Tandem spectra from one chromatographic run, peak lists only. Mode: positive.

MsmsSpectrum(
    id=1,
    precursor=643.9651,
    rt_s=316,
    mz=[243.0032, 269.1576, 274.8923, 309.1503, 369.2061, 602.0276],
    I=[34, 35, 41, 34, 40, 100]
)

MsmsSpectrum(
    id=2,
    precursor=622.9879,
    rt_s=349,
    mz=[287.9455, 289.9427, 331.9536, 351.9577, 353.9564, 393.9696, 413.9759, 415.9716, 455.9867, 457.9863, 475.9947, 477.9899, 540.0062, 541.0082, 558.0165],
    I=[4, 6, 13, 9, 6, 21, 13, 12, 18, 6, 21, 36, 100, 13, 31]
)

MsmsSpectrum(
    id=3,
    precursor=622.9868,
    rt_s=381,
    mz=[289.9431, 329.9558, 331.9524, 351.9579, 353.9552, 393.9704, 413.9763, 415.9706, 455.9873, 457.9834, 475.9935, 477.9884, 478.9828, 540.0068, 541.0075, 558.0162],
    I=[9, 6, 11, 7, 6, 23, 16, 14, 20, 6, 22, 39, 5, 100, 14, 35]
)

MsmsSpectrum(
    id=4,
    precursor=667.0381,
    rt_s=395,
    mz=[477.9910, 539.9987, 622.0276, 623.0424],
    I=[5, 10, 100, 11]
)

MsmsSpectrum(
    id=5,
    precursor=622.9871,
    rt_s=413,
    mz=[289.9416, 331.9512, 351.9581, 353.9558, 393.9711, 413.9764, 415.9710, 455.9872, 457.9842, 475.9943, 477.9897, 478.9883, 540.0052, 541.0074, 558.0161],
    I=[8, 11, 8, 5, 21, 17, 13, 20, 6, 19, 36, 5, 100, 13, 32]
)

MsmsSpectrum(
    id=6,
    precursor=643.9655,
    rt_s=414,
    mz=[382.8805, 572.7069, 572.9839, 599.8950, 602.0270],
    I=[54, 59, 41, 42, 100]
)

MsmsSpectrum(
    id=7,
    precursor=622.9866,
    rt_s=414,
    mz=[289.9433, 291.9416, 331.9526, 333.9488, 351.9582, 373.9670, 393.9712, 395.9678, 413.9760, 415.9703, 455.9856, 475.9923, 477.9885, 478.9862, 540.0057, 541.0070, 558.0136],
    I=[6, 5, 10, 6, 10, 5, 21, 5, 15, 12, 24, 21, 39, 6, 100, 14, 34]
)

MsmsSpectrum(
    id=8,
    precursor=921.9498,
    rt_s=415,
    mz=[283.8582, 315.8687, 622.0407, 645.3980, 660.9185, 785.7393, 788.5121, 789.9921, 798.0502, 807.9824, 821.4634],
    I=[44, 42, 56, 38, 51, 39, 38, 100, 42, 40, 38]
)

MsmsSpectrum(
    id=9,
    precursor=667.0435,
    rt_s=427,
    mz=[540.0076, 622.0266, 623.0235, 623.0676],
    I=[11, 100, 20, 7]
)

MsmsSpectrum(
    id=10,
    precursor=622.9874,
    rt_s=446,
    mz=[269.9347, 287.9471, 289.9435, 311.9472, 329.9568, 331.9521, 333.9482, 351.9597, 393.9696, 413.9767, 415.9719, 455.9869, 457.9827, 475.9932, 477.9892, 540.0053, 541.0081, 558.0169],
    I=[6, 5, 6, 4, 5, 9, 5, 8, 22, 18, 13, 21, 7, 23, 36, 100, 10, 32]
)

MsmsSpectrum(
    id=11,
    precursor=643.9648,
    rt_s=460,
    mz=[183.1532, 243.0728, 413.8738, 441.0901, 463.7100, 484.8515, 554.6243, 602.0182, 609.9245],
    I=[59, 66, 58, 49, 59, 56, 51, 100, 61]
)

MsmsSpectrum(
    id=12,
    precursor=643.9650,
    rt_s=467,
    mz=[415.0069, 424.9097, 478.9400, 564.7786],
    I=[72, 100, 86, 76]
)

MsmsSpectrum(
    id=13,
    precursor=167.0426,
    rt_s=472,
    mz=[103.0636, 115.0024, 123.0781, 133.0091, 134.0131, 143.9787, 149.0448, 151.0231, 152.0255, 153.0335, 156.9963],
    I=[12, 9, 5, 24, 13, 7, 18, 100, 30, 6, 6]
)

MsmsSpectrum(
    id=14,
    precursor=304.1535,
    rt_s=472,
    mz=[98.0592, 120.0800, 175.0838, 200.1076, 216.1484, 217.1321, 218.1370, 244.1455, 245.1278, 246.1306, 287.1512],
    I=[18, 6, 9, 14, 5, 50, 6, 6, 100, 21, 9]
)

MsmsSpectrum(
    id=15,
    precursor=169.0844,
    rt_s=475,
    mz=[96.0792, 98.0582, 104.9830, 115.0039, 118.0599, 121.9651, 123.0715, 133.0123, 134.0174, 135.0128, 136.9870, 151.0231, 152.0195, 153.0027, 153.0273, 154.0694, 156.9963, 167.0796],
    I=[27, 27, 20, 27, 8, 7, 9, 45, 7, 8, 8, 100, 19, 9, 12, 11, 13, 8]
)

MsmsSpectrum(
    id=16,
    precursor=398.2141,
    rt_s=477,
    mz=[124.0771, 129.1001, 136.0817, 143.0758, 144.0818, 151.0750, 152.0793, 155.0819, 174.0908, 175.0990, 180.1017, 181.0506, 194.1177, 195.1208, 237.1626, 257.0886, 258.1547, 363.9662],
    I=[6, 10, 6, 10, 17, 100, 9, 6, 99, 11, 26, 8, 25, 11, 15, 7, 7, 6]
)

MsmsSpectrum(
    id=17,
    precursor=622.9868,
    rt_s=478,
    mz=[269.9353, 289.9421, 290.9264, 331.9534, 333.9509, 351.9596, 353.9539, 373.9651, 393.9705, 413.9785, 415.9696, 455.9862, 457.9830, 475.9909, 477.9884, 540.0056, 541.0087, 558.0160],
    I=[6, 7, 4, 14, 4, 8, 5, 5, 19, 17, 13, 17, 6, 21, 41, 100, 12, 31]
)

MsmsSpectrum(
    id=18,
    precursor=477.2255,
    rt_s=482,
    mz=[155.0842, 163.1108, 189.0890, 218.1050, 225.1361, 266.1789, 276.1588, 285.0992, 294.1693, 339.2302, 349.8299, 386.2013, 418.1906, 430.1877, 432.2036, 433.2030, 434.2043, 475.2671],
    I=[5, 9, 6, 5, 5, 6, 10, 5, 34, 11, 7, 9, 5, 8, 100, 28, 12, 5]
)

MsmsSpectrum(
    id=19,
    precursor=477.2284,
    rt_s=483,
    mz=[162.1044, 166.9682, 173.0905, 191.1118, 195.1124, 266.1760, 267.1717, 279.1278, 294.1679, 295.1786, 322.0379, 331.9497, 386.2065, 414.1949, 430.1930, 432.2053, 433.2082, 434.1958],
    I=[6, 6, 6, 11, 6, 7, 8, 6, 37, 8, 7, 6, 7, 18, 9, 100, 33, 11]
)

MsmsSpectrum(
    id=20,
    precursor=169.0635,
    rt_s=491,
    mz=[98.0932, 114.0928, 115.0544, 116.9685, 121.0876, 133.0166, 133.9289, 135.0135, 140.0540, 141.0580, 142.0619, 151.0225, 153.0058, 167.0582],
    I=[16, 8, 100, 8, 8, 21, 8, 15, 11, 10, 15, 18, 11, 16]
)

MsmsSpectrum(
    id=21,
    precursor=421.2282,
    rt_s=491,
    mz=[144.0814, 146.0692, 146.0950, 151.0744, 154.0577, 174.0917, 175.0934, 181.1327, 208.9942, 318.6708, 404.1961],
    I=[10, 4, 4, 4, 4, 100, 18, 5, 6, 5, 4]
)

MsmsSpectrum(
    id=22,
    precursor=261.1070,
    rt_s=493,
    mz=[96.0831, 97.0669, 101.0733, 114.0553, 129.0718, 141.1036, 144.0801, 152.1058, 158.0605, 169.1324, 174.0910, 175.0847, 178.0944, 197.1283, 198.1323, 203.0797, 244.9218, 246.9197],
    I=[5, 6, 5, 6, 5, 15, 11, 14, 7, 18, 59, 16, 5, 100, 16, 7, 7, 5]
)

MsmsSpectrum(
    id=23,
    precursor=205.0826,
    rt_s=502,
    mz=[96.0310, 103.0532, 104.0594, 105.0716, 119.0717, 120.0795, 121.0842, 130.0600, 131.0432, 131.0688, 132.0847, 132.9054, 148.9308, 166.9479, 167.8833, 167.9130, 185.0679, 188.9720],
    I=[6, 18, 6, 13, 5, 100, 12, 5, 8, 5, 13, 5, 5, 5, 5, 7, 5, 5]
)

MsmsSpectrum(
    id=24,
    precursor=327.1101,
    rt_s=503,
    mz=[107.0493, 108.0527, 114.0408, 119.0458, 135.0726, 136.0749, 137.0781, 176.0696, 177.0287, 193.0518, 193.0956, 221.0880, 226.0071, 254.1199, 283.0956, 301.1076, 319.1170, 325.1493],
    I=[45, 15, 10, 11, 7, 100, 24, 12, 6, 6, 7, 8, 9, 11, 14, 33, 33, 8]
)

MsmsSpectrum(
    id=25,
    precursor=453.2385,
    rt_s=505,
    mz=[119.0833, 125.0782, 153.1383, 174.0941, 180.1072, 181.1343, 199.1404, 227.1390, 228.1403, 229.0132, 229.0485, 235.0113, 245.1251, 249.0913, 249.1206, 257.0031, 293.1764, 381.0652],
    I=[5, 5, 6, 6, 5, 7, 16, 100, 15, 6, 8, 5, 5, 6, 8, 5, 5, 5]
)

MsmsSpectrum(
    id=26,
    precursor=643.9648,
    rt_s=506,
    mz=[133.9760, 167.9809, 202.0864, 205.0983, 257.1066, 261.0653, 287.0336, 307.1165, 337.0147, 366.0490, 381.1416, 385.0881, 391.0922, 410.2282, 429.9707, 445.5055, 451.9394, 541.2070],
    I=[62, 58, 74, 64, 73, 64, 64, 72, 65, 57, 82, 69, 73, 71, 73, 61, 100, 57]
)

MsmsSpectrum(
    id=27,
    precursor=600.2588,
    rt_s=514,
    mz=[153.1363, 181.1329, 182.1341, 185.1240, 209.1268, 210.1278, 239.0953, 257.1275, 263.1388, 264.1440, 299.0728, 310.1748, 335.0876, 338.1676, 435.2173, 436.2240, 451.1212, 469.1263],
    I=[62, 50, 17, 7, 83, 14, 8, 7, 100, 17, 10, 12, 24, 34, 10, 10, 7, 14]
)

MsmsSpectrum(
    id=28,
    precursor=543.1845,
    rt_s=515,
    mz=[132.0821, 140.0659, 195.0573, 212.1413, 212.9827, 239.0459, 257.1282, 265.1352, 281.1335, 283.1047, 293.0831, 298.7939, 307.2285, 317.0869, 324.1382, 335.0843, 390.0888, 481.1097],
    I=[11, 6, 7, 6, 8, 7, 9, 6, 7, 100, 9, 7, 6, 10, 8, 8, 7, 7]
)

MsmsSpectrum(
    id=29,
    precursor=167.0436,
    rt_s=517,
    mz=[122.9957, 132.9592, 133.0128, 133.0322, 149.0446, 150.9679, 151.0231, 152.0232, 153.0171, 156.9990],
    I=[23, 21, 62, 32, 31, 21, 100, 29, 20, 17]
)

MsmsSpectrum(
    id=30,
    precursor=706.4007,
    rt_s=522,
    mz=[167.9974, 213.0196, 236.0967, 258.1311, 314.1681, 331.2122, 340.1460, 362.0507, 380.9472, 382.1124, 398.1744, 437.2035, 477.1574, 493.9057, 510.2093, 565.9674, 604.9869, 644.0105],
    I=[44, 44, 47, 45, 43, 49, 52, 40, 40, 42, 48, 56, 40, 40, 52, 69, 42, 100]
)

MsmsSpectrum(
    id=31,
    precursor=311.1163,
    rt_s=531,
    mz=[103.0535, 107.0489, 108.0518, 113.0326, 114.0405, 119.0480, 120.0803, 121.0624, 130.0647, 136.0759, 137.0765, 146.0573, 147.0630, 177.0976, 205.0959, 238.1229, 239.1231, 283.1406],
    I=[9, 58, 6, 14, 18, 16, 55, 5, 9, 100, 14, 18, 9, 8, 30, 52, 12, 12]
)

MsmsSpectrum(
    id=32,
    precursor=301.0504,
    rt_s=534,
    mz=[103.0558, 103.0801, 107.0284, 107.0867, 129.0578, 134.0743, 135.0810, 146.0670, 151.9830, 171.0431, 173.1113, 193.1177, 195.0407, 211.1252, 226.0252, 237.0596, 282.1409, 283.0776],
    I=[56, 38, 37, 44, 49, 46, 100, 39, 46, 39, 42, 48, 48, 33, 47, 46, 37, 41]
)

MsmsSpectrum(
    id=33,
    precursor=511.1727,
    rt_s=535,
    mz=[156.0032, 165.0647, 189.0547, 235.0910, 278.9854, 279.1039, 301.0717, 302.0755, 303.0621, 307.0619, 313.8051, 319.0784, 371.0651, 413.0238, 443.2928],
    I=[4, 5, 5, 6, 7, 4, 100, 18, 5, 4, 6, 8, 13, 6, 4]
)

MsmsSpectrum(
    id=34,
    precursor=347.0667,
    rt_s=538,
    mz=[120.0916, 192.0856, 218.0463, 283.0763, 301.0853, 302.0888, 317.0559, 319.0970, 320.0976],
    I=[4, 5, 4, 19, 26, 16, 7, 100, 16]
)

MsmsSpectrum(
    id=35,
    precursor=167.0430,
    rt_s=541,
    mz=[115.0055, 132.9477, 132.9615, 133.0133, 134.0125, 135.0110, 139.0725, 140.1023, 149.0470, 151.0246, 152.0244, 153.0310, 156.9934],
    I=[6, 5, 6, 37, 23, 12, 6, 5, 9, 100, 26, 6, 5]
)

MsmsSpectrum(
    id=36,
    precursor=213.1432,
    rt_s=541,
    mz=[100.0747, 114.0910, 115.0938, 121.1039, 126.0892, 130.0645, 138.1257, 140.1432, 141.1469, 154.0724, 168.1365, 169.1423, 170.1024, 185.1602, 186.0794, 186.1671, 196.9458],
    I=[14, 33, 4, 5, 5, 5, 8, 100, 7, 10, 25, 5, 5, 9, 4, 5, 5]
)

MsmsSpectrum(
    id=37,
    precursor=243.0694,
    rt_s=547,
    mz=[103.0543, 103.0676, 130.0673, 145.0765, 146.0795, 154.0759, 160.1061, 170.0683, 172.0858, 173.0719, 190.0971, 197.1229, 198.0657, 200.0817, 216.0765, 217.0773, 218.0836, 225.0450],
    I=[8, 7, 7, 18, 9, 8, 8, 21, 100, 8, 8, 8, 67, 9, 72, 12, 6, 8]
)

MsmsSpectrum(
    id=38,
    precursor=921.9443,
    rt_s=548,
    mz=[167.0831, 175.0383, 181.0767, 185.1102, 230.0379, 244.0966, 269.1244, 270.1287, 375.8966, 474.9706, 495.0671, 638.5236, 647.6699, 713.5001, 767.0127, 854.3049, 880.8691, 915.4324],
    I=[49, 60, 56, 49, 60, 52, 66, 52, 56, 100, 51, 60, 87, 50, 52, 52, 49, 52]
)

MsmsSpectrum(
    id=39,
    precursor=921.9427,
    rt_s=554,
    mz=[173.0948, 303.1154, 315.0757, 420.7618, 500.7337, 505.9408, 524.0554, 525.1500, 549.0308, 564.7939, 622.0356, 623.0529, 664.0115, 676.8183, 690.2959, 735.0875, 789.9812, 800.6920],
    I=[57, 40, 42, 40, 41, 42, 41, 40, 41, 44, 100, 45, 40, 44, 53, 43, 45, 42]
)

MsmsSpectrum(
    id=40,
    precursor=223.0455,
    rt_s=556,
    mz=[95.0505, 98.0600, 123.0148, 130.0640, 138.9927, 147.0991, 148.0288, 158.0575, 162.0800, 165.0188, 169.8645, 171.0094, 174.9981, 207.0289, 208.0793, 209.0137],
    I=[62, 65, 60, 54, 45, 41, 60, 41, 62, 48, 56, 54, 52, 70, 48, 100]
)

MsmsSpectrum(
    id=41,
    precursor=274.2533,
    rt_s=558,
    mz=[102.0921, 106.0861, 107.0894, 212.2395, 230.2468, 256.2610, 257.2642],
    I=[8, 23, 5, 6, 15, 100, 22]
)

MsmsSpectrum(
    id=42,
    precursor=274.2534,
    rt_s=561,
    mz=[97.1045, 102.0913, 106.0829, 113.0576, 123.0810, 141.0188, 144.0816, 154.1245, 159.1163, 165.0905, 176.9932, 199.0746, 200.9691, 230.2481, 256.2642, 257.2630, 264.1418, 272.1974],
    I=[33, 34, 49, 28, 36, 32, 27, 25, 30, 26, 30, 25, 30, 69, 100, 58, 26, 33]
)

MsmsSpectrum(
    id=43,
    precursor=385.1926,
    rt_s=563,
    mz=[103.0553, 113.9848, 121.1031, 161.0142, 181.0216, 181.1653, 182.1580, 187.9128, 218.0236, 229.0324, 235.0970, 253.1011, 307.1592, 325.2220, 337.0998, 365.2997, 382.3297, 383.2016],
    I=[41, 70, 47, 43, 100, 50, 35, 34, 42, 56, 34, 35, 42, 44, 39, 47, 37, 42]
)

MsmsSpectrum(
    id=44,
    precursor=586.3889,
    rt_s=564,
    mz=[182.0254, 216.0994, 235.1168, 236.1199, 237.1287, 272.9847, 319.9645, 350.0625, 351.1088, 413.9696, 461.3992, 504.0505, 543.2239, 558.0115, 568.4315, 569.4090, 570.4142, 571.4211],
    I=[15, 10, 100, 19, 16, 9, 10, 12, 9, 9, 10, 10, 9, 17, 9, 31, 10, 16]
)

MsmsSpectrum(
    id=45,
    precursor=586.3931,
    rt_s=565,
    mz=[100.0746, 110.0532, 118.0668, 139.0490, 141.1292, 183.1481, 197.0115, 213.0909, 235.1204, 236.1189, 237.1326, 248.9959, 381.8575, 558.0175, 568.4257, 569.4110, 570.4193, 571.3980],
    I=[9, 8, 9, 8, 11, 8, 9, 8, 100, 22, 24, 11, 9, 38, 8, 18, 8, 12]
)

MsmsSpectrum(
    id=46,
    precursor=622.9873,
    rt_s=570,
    mz=[125.9904, 289.9426, 331.9521, 333.9478, 351.9600, 393.9688, 395.9646, 413.9723, 415.9734, 455.9873, 457.9819, 475.9915, 477.9885, 478.9897, 540.0053, 541.0106, 558.0168, 559.0189],
    I=[5, 7, 13, 5, 10, 18, 5, 14, 16, 18, 5, 22, 41, 7, 100, 13, 36, 5]
)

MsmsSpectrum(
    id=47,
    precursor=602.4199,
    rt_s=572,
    mz=[95.0869, 97.1042, 166.0589, 169.1359, 177.0516, 178.1316, 223.1509, 235.1209, 245.1410, 251.1513, 281.0876, 444.3457, 461.3903, 507.0209, 517.3727, 518.3900, 574.4670, 585.4365],
    I=[7, 7, 8, 6, 7, 10, 13, 9, 11, 100, 7, 8, 16, 7, 10, 6, 17, 25]
)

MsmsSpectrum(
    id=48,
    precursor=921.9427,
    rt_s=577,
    mz=[137.0559, 175.0370, 254.1443, 271.1432, 277.9016, 295.1677, 301.1419, 382.1839, 392.3101, 425.9880, 430.7770, 489.0892, 576.8454, 622.0327, 644.0083, 657.1346, 693.0616, 742.8984],
    I=[44, 48, 48, 50, 60, 48, 45, 46, 48, 57, 45, 44, 45, 89, 61, 100, 57, 51]
)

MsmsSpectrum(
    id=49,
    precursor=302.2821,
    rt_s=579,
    mz=[97.9699, 102.0859, 106.0887, 109.1042, 133.0512, 136.0833, 199.0855, 240.2462, 241.0561, 245.1110, 256.1072, 258.2819, 259.1236, 259.2829, 261.0937, 284.2940, 285.2992, 300.1062],
    I=[11, 9, 9, 9, 9, 10, 12, 11, 8, 12, 9, 17, 9, 11, 12, 100, 22, 8]
)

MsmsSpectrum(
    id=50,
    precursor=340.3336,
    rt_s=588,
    mz=[97.0621, 119.0660, 120.0810, 122.0616, 131.0838, 144.1029, 145.0856, 154.9656, 155.0837, 186.2199, 195.0027, 200.2022, 210.0771, 237.0842, 271.1399, 279.0446, 297.3003, 317.9789],
    I=[43, 48, 59, 66, 42, 43, 49, 50, 42, 45, 51, 100, 60, 54, 75, 44, 63, 47]
)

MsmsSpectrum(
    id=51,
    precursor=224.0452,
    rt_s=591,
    mz=[117.9690, 135.9519, 147.0130, 152.0241, 155.9729, 165.0245, 165.1025, 169.0353, 171.0076, 178.9586, 180.1026, 190.9972, 196.9889, 207.0301, 208.0315, 209.0101, 211.0098],
    I=[28, 25, 21, 23, 27, 20, 18, 39, 20, 23, 18, 34, 19, 27, 18, 100, 30]
)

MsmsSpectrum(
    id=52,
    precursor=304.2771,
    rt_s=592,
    mz=[145.0620, 212.2349, 213.2412, 284.2910],
    I=[4, 100, 18, 6]
)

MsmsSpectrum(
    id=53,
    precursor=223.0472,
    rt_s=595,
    mz=[143.0817, 147.0122, 155.0843, 165.0894, 166.1413, 169.0338, 179.0764, 180.9761, 182.0695, 190.9991, 196.9737, 207.0333, 208.0033, 208.0326, 209.0108, 210.0142, 211.0385, 217.0021],
    I=[15, 17, 14, 16, 15, 39, 16, 18, 16, 59, 19, 37, 14, 21, 100, 15, 15, 28]
)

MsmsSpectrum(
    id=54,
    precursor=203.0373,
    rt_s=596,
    mz=[109.0092, 125.0039, 153.0707, 184.0321, 185.0414, 186.0473, 187.0484],
    I=[8, 11, 6, 12, 85, 100, 13]
)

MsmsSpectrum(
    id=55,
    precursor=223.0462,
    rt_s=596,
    mz=[135.0255, 136.0955, 141.9461, 149.1318, 163.0314, 182.1171, 187.0050, 191.0010, 191.9976, 192.9735, 192.9958, 206.1633, 207.0303, 208.0282, 209.0084, 210.0120],
    I=[30, 25, 30, 18, 22, 20, 20, 65, 29, 44, 22, 25, 100, 29, 44, 37]
)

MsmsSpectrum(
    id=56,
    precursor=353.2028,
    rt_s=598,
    mz=[95.0640, 96.9968, 130.0646, 141.0733, 144.0799, 174.0927, 175.0898, 185.0949, 198.0694, 209.1378, 217.1651, 260.1208, 265.9270, 293.1267, 306.1712, 306.9523, 307.2495, 308.1342],
    I=[6, 7, 12, 6, 11, 100, 7, 5, 6, 5, 5, 5, 5, 7, 5, 6, 6, 12]
)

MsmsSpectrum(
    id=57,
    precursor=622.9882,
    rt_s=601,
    mz=[274.9315, 289.9440, 311.9454, 329.9581, 331.9518, 351.9593, 353.9550, 393.9718, 413.9776, 415.9733, 455.9895, 457.9814, 475.9933, 477.9897, 478.9876, 540.0059, 541.0080, 558.0181],
    I=[7, 8, 5, 5, 11, 11, 5, 23, 16, 12, 23, 9, 24, 39, 5, 100, 11, 36]
)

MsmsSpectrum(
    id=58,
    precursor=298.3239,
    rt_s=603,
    mz=[105.0672, 111.0834, 126.0952, 131.0819, 139.0792, 158.1861, 174.9852, 186.2212, 187.2182, 219.0691, 221.1932, 223.1420, 246.2858, 248.9589, 251.1567, 265.0293, 269.0468, 283.2726],
    I=[10, 12, 11, 11, 10, 28, 11, 100, 16, 10, 10, 10, 12, 11, 11, 10, 11, 15]
)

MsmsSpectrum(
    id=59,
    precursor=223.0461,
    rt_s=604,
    mz=[109.0579, 160.1104, 164.9302, 165.0166, 168.9805, 178.9624, 187.0502, 190.0186, 190.9996, 193.0084, 207.0360, 208.0316, 209.0106, 210.0021, 210.0597, 210.9866, 212.9974, 217.9998],
    I=[13, 15, 18, 29, 14, 20, 15, 14, 80, 15, 100, 23, 86, 15, 16, 14, 16, 14]
)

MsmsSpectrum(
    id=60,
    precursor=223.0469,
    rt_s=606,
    mz=[114.1416, 151.0453, 154.0068, 162.9295, 163.0362, 165.0341, 169.0223, 172.9996, 179.0917, 189.0208, 190.9977, 192.0005, 192.9997, 193.0684, 196.9813, 207.0284, 209.0103, 210.0105],
    I=[12, 13, 12, 12, 12, 13, 17, 16, 12, 20, 90, 36, 19, 15, 11, 100, 99, 41]
)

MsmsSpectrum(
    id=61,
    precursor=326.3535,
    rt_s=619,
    mz=[184.2061, 186.2208, 187.2238],
    I=[9, 100, 14]
)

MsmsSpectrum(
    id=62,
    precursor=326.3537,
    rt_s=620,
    mz=[184.2065, 186.2204, 187.2256],
    I=[10, 100, 15]
)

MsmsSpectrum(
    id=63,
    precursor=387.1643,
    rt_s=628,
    mz=[113.0973, 139.1009, 147.1170, 159.0815, 167.0479, 174.0906, 175.0141, 191.0232, 193.0245, 217.0020, 231.0757, 275.0628, 276.0673, 328.2505, 331.1289, 332.1310],
    I=[5, 5, 6, 4, 4, 4, 100, 5, 7, 5, 12, 24, 7, 4, 45, 11]
)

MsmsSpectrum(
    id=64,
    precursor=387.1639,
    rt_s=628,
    mz=[110.1036, 121.0674, 129.0744, 139.0524, 142.0774, 147.1179, 147.1586, 158.0931, 175.0152, 176.0163, 193.0258, 227.0400, 231.0803, 248.1967, 275.0660, 331.1287, 341.1952, 373.9241],
    I=[9, 7, 8, 7, 7, 11, 7, 7, 100, 14, 15, 9, 10, 7, 9, 37, 7, 7]
)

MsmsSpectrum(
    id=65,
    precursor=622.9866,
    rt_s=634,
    mz=[269.9390, 289.9438, 331.9538, 333.9474, 351.9580, 353.9523, 373.9667, 393.9701, 413.9760, 415.9757, 437.1905, 455.9867, 457.9820, 475.9948, 477.9871, 540.0050, 541.0077, 558.0191],
    I=[5, 8, 8, 5, 8, 6, 5, 25, 10, 16, 13, 19, 6, 21, 32, 100, 13, 36]
)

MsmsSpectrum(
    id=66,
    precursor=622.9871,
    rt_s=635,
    mz=[269.9362, 289.9418, 291.9384, 331.9531, 333.9513, 351.9574, 371.9628, 393.9689, 413.9745, 415.9705, 455.9874, 457.9830, 475.9929, 477.9899, 478.9866, 540.0060, 541.0049, 558.0173],
    I=[5, 6, 5, 17, 6, 9, 5, 17, 20, 13, 20, 7, 22, 37, 7, 100, 12, 36]
)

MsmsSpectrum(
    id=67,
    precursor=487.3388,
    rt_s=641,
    mz=[107.0841, 111.1136, 119.0928, 136.0629, 137.0461, 137.1359, 142.1209, 248.9924, 255.0845, 281.1552, 307.2959, 317.2901, 335.3037, 352.3163, 444.3436, 472.3475],
    I=[6, 5, 6, 100, 43, 6, 10, 4, 4, 5, 5, 9, 13, 6, 12, 5]
)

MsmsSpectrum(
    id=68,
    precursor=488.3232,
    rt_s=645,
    mz=[136.0622, 137.0451, 138.0507, 163.1444, 210.9312, 443.3340, 444.3443, 445.3568, 470.3392, 471.3296, 472.3354, 473.3346],
    I=[21, 100, 12, 6, 6, 7, 9, 7, 5, 36, 18, 5]
)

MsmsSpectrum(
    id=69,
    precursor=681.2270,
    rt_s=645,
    mz=[123.0424, 131.0454, 235.1246, 253.1457, 282.1172, 319.2223, 325.1820, 353.2351, 391.2840, 416.1824, 437.1910, 451.2115, 545.2791, 591.2676, 591.3189, 592.2762, 635.2701, 679.4567],
    I=[24, 24, 26, 25, 25, 25, 37, 24, 24, 26, 100, 48, 26, 37, 24, 39, 28, 33]
)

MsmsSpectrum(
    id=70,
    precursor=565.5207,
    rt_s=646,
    mz=[103.0429, 178.0188, 202.0828, 226.2310, 249.1833, 281.2941, 282.2786, 299.3051, 309.3213, 310.3118, 311.3099, 319.2283, 327.3413, 385.1282, 437.2142, 510.3597, 522.2306, 532.3126],
    I=[5, 6, 6, 6, 6, 8, 100, 26, 17, 82, 20, 6, 7, 7, 7, 6, 6, 10]
)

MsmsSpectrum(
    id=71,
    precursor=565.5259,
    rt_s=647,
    mz=[135.0800, 137.0560, 173.0051, 282.2752, 283.1632, 283.2809, 299.3064, 309.3277, 310.3111, 311.3167, 312.3210, 321.2375, 327.3333, 367.2725, 433.2289, 451.2184, 475.2608, 521.3111],
    I=[6, 6, 6, 79, 5, 25, 26, 10, 100, 20, 6, 8, 21, 5, 5, 6, 10, 6]
)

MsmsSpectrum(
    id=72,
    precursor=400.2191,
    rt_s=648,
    mz=[116.0726, 116.9693, 118.0671, 119.0856, 121.0945, 133.1031, 134.0580, 135.1170, 137.0586, 150.0544, 151.0628, 152.0641, 268.1883, 291.1685, 364.2244, 365.2109, 382.2360, 384.2372],
    I=[5, 4, 6, 5, 4, 5, 18, 7, 5, 100, 9, 7, 5, 8, 19, 8, 19, 5]
)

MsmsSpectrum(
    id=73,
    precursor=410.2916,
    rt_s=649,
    mz=[140.0821, 158.9869, 169.0505, 171.0139, 176.9850, 177.0790, 181.0827, 192.9872, 223.0646, 225.1115, 244.1230, 267.1497, 273.1816, 294.2790, 351.2890, 408.2635, 408.3074, 408.3488],
    I=[27, 35, 28, 32, 33, 27, 32, 47, 28, 34, 29, 34, 31, 30, 39, 27, 100, 33]
)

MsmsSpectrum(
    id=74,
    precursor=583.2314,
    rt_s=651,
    mz=[99.0468, 101.0568, 109.1054, 149.0966, 159.1207, 161.0095, 176.1619, 181.0826, 187.1152, 273.0198, 287.1785, 305.1387, 337.0973, 339.2485, 369.2463, 520.1961, 538.2739, 558.0209],
    I=[68, 64, 70, 62, 74, 66, 62, 71, 62, 68, 97, 75, 58, 60, 65, 62, 85, 100]
)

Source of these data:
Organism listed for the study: Colostethus panamansis
MS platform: maXis
Sample: extract: ethyl acetate; setting: dorsal skin; medium: R2A broth
Data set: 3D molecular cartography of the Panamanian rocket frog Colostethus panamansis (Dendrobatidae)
